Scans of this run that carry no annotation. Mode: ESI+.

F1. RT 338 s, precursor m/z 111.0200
peak_mz|height
98.0073|7
97.0097|42
96.0094|4
89.0021|17
88.9685|6
88.9526|4
88.0044|100
87.0043|51
78.9992|3
77.9991|8
70.9583|17
70.9422|13
69.9344|7

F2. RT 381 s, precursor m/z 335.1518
peak_mz|height
335.1533|100
215.0222|12
209.0117|13
203.0217|31
201.0058|12
191.0364|12
189.0058|79
185.0111|27
183.0320|12
174.9906|43
170.9952|12
169.0155|24
140.9848|31
131.0003|13

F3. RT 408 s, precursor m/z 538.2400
peak_mz|height
472.9904|6
470.9498|6
436.8544|7
271.9825|100
269.9695|9
215.9575|59
213.9411|24
213.2195|6
90.0997|5
82.9229|5
57.9254|5
57.0704|6

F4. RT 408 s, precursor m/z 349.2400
peak_mz|height
349.2352|100
341.2050|8
173.0212|8
162.8515|8
148.9832|9
94.9194|7
77.9313|7
57.9764|6
53.9927|5

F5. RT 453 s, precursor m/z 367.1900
peak_mz|height
339.1685|17
321.1570|58
303.1466|100
189.0058|61
177.0061|34
174.9902|52
173.0108|56
170.9955|20
158.9951|33
145.0159|21
143.0003|16
131.0003|22
116.9846|17
116.9720|35

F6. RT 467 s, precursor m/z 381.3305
peak_mz|height
381.3297|100
363.3185|6
351.0784|4
145.0427|32
129.0480|23
109.9809|3

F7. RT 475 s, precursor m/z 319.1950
peak_mz|height
319.1947|100
299.7022|4
268.1572|3
181.0831|3
145.0862|3
121.1020|3
56.9655|10

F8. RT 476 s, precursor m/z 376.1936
peak_mz|height
336.1691|9
335.1670|100
334.1664|21
333.1517|19
331.1335|5
55.9350|5

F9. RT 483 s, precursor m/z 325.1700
peak_mz|height
279.9068|10
278.8520|7
264.1555|5
261.8951|100
243.8854|20
238.8798|26
233.9002|51
210.7924|6
189.0059|9
174.9900|7
116.9721|22
87.9184|4

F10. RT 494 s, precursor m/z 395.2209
peak_mz|height
349.1889|52
331.1781|100
313.1675|39
203.0216|21
189.0058|73
187.0264|23
185.0110|24
177.0057|38
174.9903|71
173.0110|59
158.9953|39
145.0159|24
116.9846|24
116.9721|34

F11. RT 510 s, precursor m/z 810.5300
peak_mz|height
748.4151|5
728.5748|5
627.4582|18
596.1201|5
582.6109|5
456.9416|4
282.2841|4
184.0734|100
146.9819|28
141.0917|4
104.8498|3
86.0966|45
70.8901|3
51.0588|3

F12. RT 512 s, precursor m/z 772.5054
peak_mz|height
764.9939|4
293.2114|15
292.6892|4
237.1398|4
213.7787|4
184.0734|100
168.0959|4
125.0001|4
99.0880|4
87.1049|3
86.0967|16
69.0703|4

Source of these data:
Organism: Mus musculus
Instrument: Q Exactive
Study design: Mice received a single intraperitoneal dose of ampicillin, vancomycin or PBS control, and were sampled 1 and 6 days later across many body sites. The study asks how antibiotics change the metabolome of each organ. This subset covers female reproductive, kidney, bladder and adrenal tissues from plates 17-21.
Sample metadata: method: C18 reverse phase, positive ESI, Q Exactive; material: ovary; extract: methanol-water (1:1); sex: female
Study: ABX 3D Mouse Plates 17-21
Keywords: Antibiotics, mouse models
Repository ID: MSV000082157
